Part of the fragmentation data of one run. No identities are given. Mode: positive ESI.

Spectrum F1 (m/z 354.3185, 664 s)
++++ (> 50 %):
331.302,354.319
+++ (20–50 %):
313.290,332.302,131.091
++ (5–20 %):
75.027,333.306,77.008,117.075,85.048,95.017,295.280,135.086,107.053,83.087,314.298
+ (≤ 5 %):
349.307,350.320,99.062,153.114,254.249,331.259,93.037,147.088,169.113,352.156,85.101,97.103

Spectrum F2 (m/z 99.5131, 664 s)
++++ (> 50 %):
97.011
+++ (20–50 %):
98.007
++ (5–20 %):
88.004,87.008

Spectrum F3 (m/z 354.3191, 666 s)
++++ (> 50 %):
331.304
+++ (20–50 %):
354.323,332.307,313.293
++ (5–20 %):
147.085,314.290,349.315,131.090,99.062,77.006,117.076,143.087,333.307,145.107
+ (≤ 5 %):
251.276,79.021,95.021,132.095,103.060,85.047,75.026,167.182,113.080,275.246,148.092,95.111,101.040,333.260

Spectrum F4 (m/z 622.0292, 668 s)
++++ (> 50 %):
622.029,310.310
+++ (20–50 %):
311.314
++ (5–20 %):
293.290,275.272,540.000
+ (≤ 5 %):
269.939,111.119,558.018,97.102,245.938,109.102,267.941,100.076,413.975,125.096,111.079,225.930,455.992,125.992,227.929,276.283,229.926,153.127,137.008,139.114

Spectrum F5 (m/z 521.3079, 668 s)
++++ (> 50 %):
521.309
+ (≤ 5 %):
196.990,465.260,466.277,114.019,167.069,274.986,209.092,315.142,332.310,299.976,353.325,457.362,213.072,147.116,225.192,466.218,466.245,519.327,121.106,451.171,482.732,519.442,315.101,333.086,358.142,459.384,462.808

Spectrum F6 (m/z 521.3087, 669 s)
++++ (> 50 %):
521.312
++ (5–20 %):
421.257,465.260,519.282,82.945,157.036,295.299,325.199,339.178,299.059,214.997,139.002,147.997,420.248
+ (≤ 5 %):
87.046,136.082,234.978,394.136,424.294,507.489,208.032,362.828,174.993,209.072,282.928,353.681,378.108,480.420

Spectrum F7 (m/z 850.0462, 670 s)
++++ (> 50 %):
807.995
++ (5–20 %):
184.073,809.003,850.040,299.929,248.921
+ (≤ 5 %):
185.947,563.971,332.290,245.937,491.285,371.101,760.416,846.536,89.061,203.032,551.278,111.115,645.379,149.950,309.284,179.069,214.999,310.971,354.986,304.935,80.946,676.985

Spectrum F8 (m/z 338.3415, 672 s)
++++ (> 50 %):
338.340
++ (5–20 %):
142.128,114.092,123.118,303.304,321.317,336.113,128.106,85.102,212.204,182.980,175.082,201.871,279.048,282.285,259.074,309.237,95.085,178.094,198.968,235.172,83.085,97.102,159.964,265.226,123.045,209.058,83.051

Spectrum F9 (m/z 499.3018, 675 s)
++++ (> 50 %):
499.305
++ (5–20 %):
497.300,497.230,497.387,139.075,475.390
+ (≤ 5 %):
117.089,82.946,239.084,131.067,267.145,197.082,153.004,311.141,443.227,483.366,179.827,250.811,497.340,147.963,247.114,234.939,294.144,378.964,140.067,181.077,173.004,174.925

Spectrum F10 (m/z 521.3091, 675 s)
++++ (> 50 %):
521.307
++ (5–20 %):
184.074,461.359,401.279,481.243,309.888,519.278,203.892,212.103,185.055,388.327,519.403,75.026,209.083,215.070,86.096,123.033,217.184,233.110,477.253,455.841,225.078,463.865,327.076,505.337,153.047,405.335,471.529

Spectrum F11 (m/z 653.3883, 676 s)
++++ (> 50 %):
653.385
++ (5–20 %):
137.057,634.407,498.146,133.098,125.098,240.094,125.001,237.111,101.060,281.094,317.127,233.099,280.851,183.063,233.023,271.109,536.203,86.098,111.030,194.994,281.142,276.851,324.802,525.114,155.068,214.985,406.262

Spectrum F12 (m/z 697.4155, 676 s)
++++ (> 50 %):
697.416
+++ (20–50 %):
225.040
++ (5–20 %):
604.674,695.454,393.153,170.968,643.430,184.070,497.813,253.116,213.048,430.253,217.015,317.214,320.943,123.079,524.840,583.333,299.751,155.106,339.141,351.244,597.324,111.116,179.102,320.156,386.236,125.020

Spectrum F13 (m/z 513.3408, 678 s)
++++ (> 50 %):
253.073,309.133,181.052,179.072,337.207,161.060
+++ (20–50 %):
383.202,207.064,133.064,209.079,439.271,511.238,254.074,113.064,110.074,184.079,152.079,230.970
++ (5–20 %):
256.256,281.136,327.156,424.979,195.980,437.199,131.001,134.069,135.043,129.054

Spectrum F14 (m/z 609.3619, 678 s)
++++ (> 50 %):
609.354
++ (5–20 %):
606.416,439.230,445.117,205.141,223.063,363.923,285.115,307.129,179.103,167.000,141.086,361.189,195.064,365.156,212.996,371.117,131.073,196.867,204.988,354.145,501.282,504.877,577.120,184.087,392.312,424.156,467.528

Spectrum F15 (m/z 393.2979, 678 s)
++++ (> 50 %):
393.295
+++ (20–50 %):
359.787,368.800
++ (5–20 %):
184.067,353.268,123.043,308.932,207.003,113.059,333.168,368.282,163.153,237.117,373.329,377.171,351.273,271.188,176.991,377.298,137.097,319.309,182.973,205.041,173.035,128.953,141.026,200.856,391.240

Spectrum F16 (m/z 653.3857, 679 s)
++++ (> 50 %):
653.389
+++ (20–50 %):
184.074
++ (5–20 %):
243.030,557.171,147.108,291.165,233.959,650.436,259.166,536.220,375.171,565.237,319.190,403.285,216.999,221.145,278.206,367.166,161.117,263.218,294.289,138.008,341.117,249.177,420.352,650.309,274.053,283.115

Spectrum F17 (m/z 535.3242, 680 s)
++++ (> 50 %):
535.329
+++ (20–50 %):
282.277
++ (5–20 %):
368.291,533.480,197.081,299.304,299.062,454.067,218.130,253.148,191.098,203.102,165.951,311.143,347.128,137.091,309.334,533.212,533.399,476.296,214.981,362.961,165.055,281.318,454.382,492.120,252.999,261.308

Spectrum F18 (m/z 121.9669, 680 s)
++++ (> 50 %):
121.967
++ (5–20 %):
103.956

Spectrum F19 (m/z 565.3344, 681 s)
++++ (> 50 %):
565.339
++ (5–20 %):
205.042,563.249,207.137,200.098,264.277,169.085,118.079,198.001,201.127,211.115,258.866,467.100,89.062,162.906,348.208,165.019,221.128,357.198,104.106,293.166,347.206,431.239,541.365
+ (≤ 5 %):
286.858,221.014,282.279,557.028

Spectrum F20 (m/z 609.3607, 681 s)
++++ (> 50 %):
609.361
++ (5–20 %):
223.067,197.047,554.380,185.050,462.232,262.126,116.074,277.142,141.070,359.192,199.055,231.036,371.198,453.252,465.225,578.269,198.052,242.850,263.136,146.997,197.079,286.956,130.089,228.020,574.456,287.868,427.308

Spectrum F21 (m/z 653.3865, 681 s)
++++ (> 50 %):
653.393
++ (5–20 %):
209.076,498.149,651.359,436.794,271.112,403.194,140.075,174.107,582.305,257.133,478.162,94.074,279.173,281.176,573.325,471.073,315.145,241.218,460.360,506.351,80.949,260.121,264.269,184.037,402.226,177.112,564.350

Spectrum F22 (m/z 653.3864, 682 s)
++++ (> 50 %):
653.384
++ (5–20 %):
184.068,201.106,434.907,104.108,623.853,151.997,297.087,341.192,89.061,143.049,155.070,313.192,493.302,616.179,180.086,262.922,305.101,324.037,367.133,251.981,341.315,237.074,314.182,604.879,316.148,358.716,175.132

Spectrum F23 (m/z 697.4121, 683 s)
++++ (> 50 %):
697.409
+++ (20–50 %):
184.073
++ (5–20 %):
155.036,423.326,472.293,138.070,309.266,604.428,177.106,181.091,268.087,287.125,335.186,348.118,653.051,80.949,103.074,172.894,409.187,419.002,247.930,338.919,373.012,395.203,607.023,337.167,501.302,309.160

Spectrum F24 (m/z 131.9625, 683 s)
++++ (> 50 %):
121.967
+++ (20–50 %):
131.964,88.006
++ (5–20 %):
109.020,103.954,99.001,97.010,110.017,79.002,95.011,98.009,111.019,91.012,89.002,120.963,83.997,100.987,112.016,90.902,126.970,104.957,109.965,117.957,118.976
+ (≤ 5 %):
86.096,89.904,115.965,122.963

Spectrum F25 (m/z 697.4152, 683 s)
++++ (> 50 %):
697.412
+++ (20–50 %):
554.334
++ (5–20 %):
637.319,184.070,693.618,179.106,137.045,124.083,148.083,226.059,272.127,441.205,381.304,451.313,695.313,571.264,694.329,125.004,311.298,293.248,410.961,553.894,211.066,251.095,272.823,377.238,561.558,688.381

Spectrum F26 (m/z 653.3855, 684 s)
++++ (> 50 %):
653.385
++ (5–20 %):
410.959,650.402,527.480,651.434,616.175,459.795,299.057,315.184,240.100,184.072,649.665,141.071,241.144,385.193,501.929,302.974,477.194,578.335,610.022
+ (≤ 5 %):
173.923,445.242,552.024,111.045,125.001,298.048,333.160,574.235

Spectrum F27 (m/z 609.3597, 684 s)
++++ (> 50 %):
609.360
++ (5–20 %):
315.171,343.784,607.294,226.972,606.509,462.075,549.218,348.794,124.121,428.056,253.139,263.257,573.079,607.367,216.059,96.079,298.230,361.177,464.045,334.014,341.302,299.069,506.385,339.169,456.046,402.253,419.176

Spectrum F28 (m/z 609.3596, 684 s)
++++ (> 50 %):
609.361
++ (5–20 %):
184.073,449.299,192.003,298.151,335.180,231.101,356.213,570.310,249.115
+ (≤ 5 %):
355.074,532.405,365.170,496.153,549.243,607.374,237.148,419.214,421.241,191.104,245.112,271.115,181.081,453.244,135.119,240.043,265.137,298.870

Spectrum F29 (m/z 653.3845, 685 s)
++++ (> 50 %):
653.383
++ (5–20 %):
637.296,339.142,257.198,439.232,650.409,283.136,176.008,251.121,599.467,311.202,537.279,179.099,233.118,211.091,346.894,415.275,463.278,331.178,197.928,333.159,571.847,99.080,582.753,117.961,301.117,340.180,499.142

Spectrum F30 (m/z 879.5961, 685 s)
++++ (> 50 %):
879.600
+++ (20–50 %):
184.077,86.099
++ (5–20 %):
649.081,419.250,375.190,542.649,125.004,849.965,125.091,427.818,253.178,490.312,282.280,123.039,312.297,630.916,155.069,347.165,396.134,90.979,196.006,256.946,89.060,179.078,205.145,469.901,134.065

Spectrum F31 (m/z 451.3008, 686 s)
++++ (> 50 %):
451.302
+++ (20–50 %):
449.292,449.212
++ (5–20 %):
364.007,376.682,420.254,298.980,307.149,95.086,181.082,221.123,267.091,301.072,207.064,147.038,251.053,382.951,147.079,348.934,140.074,181.027,125.098,209.076,235.090,242.055,345.795,339.186,221.148

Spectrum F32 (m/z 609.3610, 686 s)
++++ (> 50 %):
609.361
++ (5–20 %):
239.093,184.075,547.356,607.291,371.101,207.034,208.041,337.125,211.132,314.182,101.064,165.052,607.212,266.907,424.756,417.201,224.064,285.009,155.082,221.117,386.876,407.203,537.263,184.105,219.133,149.988,183.069

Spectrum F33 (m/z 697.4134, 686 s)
++++ (> 50 %):
697.416
+++ (20–50 %):
184.075
++ (5–20 %):
694.433,213.111,268.069,477.351,577.020,299.148,437.195,271.192,639.699,670.364,211.119,695.414,81.068,295.150,235.122,123.078,661.146,344.761,426.043,87.046,103.079,179.066,559.151,693.643,245.079,477.064

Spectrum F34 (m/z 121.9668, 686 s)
++++ (> 50 %):
121.966
+ (≤ 5 %):
116.977,110.020,112.963,110.007,107.963,119.019

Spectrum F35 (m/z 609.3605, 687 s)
++++ (> 50 %):
609.359
+++ (20–50 %):
233.151
++ (5–20 %):
170.052,298.139,183.066,193.002,431.797,168.055,97.105,365.190,343.159,243.173,131.073,335.858,265.080,124.087,163.079,237.110,302.036,491.255,593.347,173.073,564.360,579.185,119.088,179.859,267.119,532.034

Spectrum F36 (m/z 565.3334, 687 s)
++++ (> 50 %):
565.335
++ (5–20 %):
123.048,525.404,563.275,227.092,523.210,562.725,111.080,283.267,238.155,526.730,293.163,310.921,364.713,367.011,493.255,160.989,210.154,101.063,121.064,250.823,435.276,496.364,524.396,525.357
+ (≤ 5 %):
434.297,237.107,525.912

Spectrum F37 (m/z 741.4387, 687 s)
++++ (> 50 %):
741.437
++ (5–20 %):
315.140,739.353,267.125,306.059,360.051,359.034,181.084,192.999,501.131,523.298,510.260,411.208,186.025,720.798,340.153,413.232,413.279,439.178,83.088,348.141,223.029,335.017,158.907,125.061,267.083,678.815,429.098

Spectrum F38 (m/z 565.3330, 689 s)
++++ (> 50 %):
565.330
++ (5–20 %):
563.397,563.352,524.908,563.325,415.129,174.122,554.504,136.104,137.061,207.017,82.946,347.090,506.319,101.063,277.105,389.787,271.112,124.084,379.773,401.735,406.323,425.332,466.747,80.947,197.080,495.159,540.253

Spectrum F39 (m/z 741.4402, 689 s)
++++ (> 50 %):
741.435
++ (5–20 %):
719.774,105.067,174.988,555.274,215.023,199.061,123.079,322.064,377.177,87.045,179.069,739.512,143.107,171.033,446.255,133.084,645.683,686.288,233.958,324.147,184.073,445.076,501.182,267.117,103.076,180.146,210.054

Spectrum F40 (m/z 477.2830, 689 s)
++++ (> 50 %):
477.281
+++ (20–50 %):
137.010,475.342,357.157,223.116,153.004,404.205
++ (5–20 %):
295.158,475.277,289.114,431.006,285.133,181.985,249.121,329.126,420.155,114.986,238.011,209.980,233.063,333.278,361.203,187.997,391.340,121.012,123.044,135.047,171.011

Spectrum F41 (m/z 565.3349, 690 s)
++++ (> 50 %):
565.333
+++ (20–50 %):
123.044
++ (5–20 %):
524.916,252.981,563.380,525.404,169.095,562.600,115.078,184.073,187.070,403.158,264.119,432.318,325.181,311.293,444.289,462.182,247.228,261.023,311.179,554.564,320.890,368.284,494.912,225.224,244.085,298.349

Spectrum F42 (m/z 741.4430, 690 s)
++++ (> 50 %):
741.444
++ (5–20 %):
191.125,487.439,184.071,629.937,398.927,282.048,653.341,339.221,247.130,385.159,195.064,307.083,245.140,247.241,431.387,200.013,205.143,445.308,219.133,221.167,277.114,165.092,254.069,441.228,738.449,204.084,270.197

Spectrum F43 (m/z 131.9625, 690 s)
++++ (> 50 %):
121.966
+++ (20–50 %):
97.011,131.962
++ (5–20 %):
109.020,88.006,106.017,118.965,98.010,105.947,110.018,112.019,89.008,104.067,97.028,100.012
+ (≤ 5 %):
123.964,94.943,103.955,116.973,110.942,103.894,125.117

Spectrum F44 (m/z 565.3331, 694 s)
++++ (> 50 %):
565.333
+++ (20–50 %):
524.904
++ (5–20 %):
282.275,563.274,525.904,526.402,179.107,281.298,130.101,339.140,377.267,503.425,310.317,141.054,563.101,283.114,377.757,272.969,367.066,97.024,109.066,563.433,251.130,81.074,428.789,120.845,209.079,388.237

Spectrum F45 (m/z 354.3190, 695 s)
++++ (> 50 %):
331.303,354.320
+++ (20–50 %):
313.297
++ (5–20 %):
349.316,113.080,332.302,314.293,75.028,77.006,123.040,147.090,95.018,230.141,131.091,97.101,121.070,117.074
+ (≤ 5 %):
296.276,249.252,331.264,333.291,93.036,352.365,113.027,315.158,143.091,252.277,109.105

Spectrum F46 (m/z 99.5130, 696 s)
++++ (> 50 %):
97.011
+++ (20–50 %):
88.005
++ (5–20 %):
98.011,78.998,79.999,89.003,83.997,76.933
+ (≤ 5 %):
83.086,97.953

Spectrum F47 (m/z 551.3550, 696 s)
++++ (> 50 %):
551.357
++ (5–20 %):
528.993,537.005,549.339,504.527,115.963,171.013,537.987,321.922,80.948,125.022,378.324,471.479,357.035,377.204,549.395,233.025,319.263,527.993,490.229,252.095,549.280,298.352,421.222,425.170,528.498,537.500,138.068

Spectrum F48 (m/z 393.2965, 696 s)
++++ (> 50 %):
393.298
+++ (20–50 %):
264.281
++ (5–20 %):
121.066,203.025,367.873,305.159,391.143,151.148,153.096,353.284,368.285,359.287,202.041,391.253,197.075,205.108,217.034,288.016,307.192,391.297,225.063,233.142,251.121,313.159,330.811,98.986,230.868,277.176

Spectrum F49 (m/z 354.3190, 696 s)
++++ (> 50 %):
331.304
+++ (20–50 %):
354.321,313.288,75.027,147.085,113.079
++ (5–20 %):
77.007,332.308,349.317,117.074,129.074,230.137,209.074,245.226,99.065,148.088,145.106,163.980,131.095,207.110,155.058,269.035,111.062
+ (≤ 5 %):
218.868,221.229,77.026,95.019,107.053

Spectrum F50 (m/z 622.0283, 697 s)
++++ (> 50 %):
622.030
++ (5–20 %):
540.004,477.980,227.926
+ (≤ 5 %):
243.940,331.958,254.926,455.990,393.976,475.999,351.963,290.926,229.918,267.942,225.929,456.994,541.006,247.938,289.943,249.929,287.952,228.910,248.913,558.010,212.911,244.925,394.963,241.947

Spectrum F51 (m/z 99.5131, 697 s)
++++ (> 50 %):
88.005,97.011,79.000
+++ (20–50 %):
98.007,89.002,79.998
++ (5–20 %):
88.120,93.002,97.045,87.006

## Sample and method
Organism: Mus musculus
Instrument: maXis 4G
Sample: setting: germ-free; dose: undiluted; material: peripheral blood plasma; extract: methanol
Data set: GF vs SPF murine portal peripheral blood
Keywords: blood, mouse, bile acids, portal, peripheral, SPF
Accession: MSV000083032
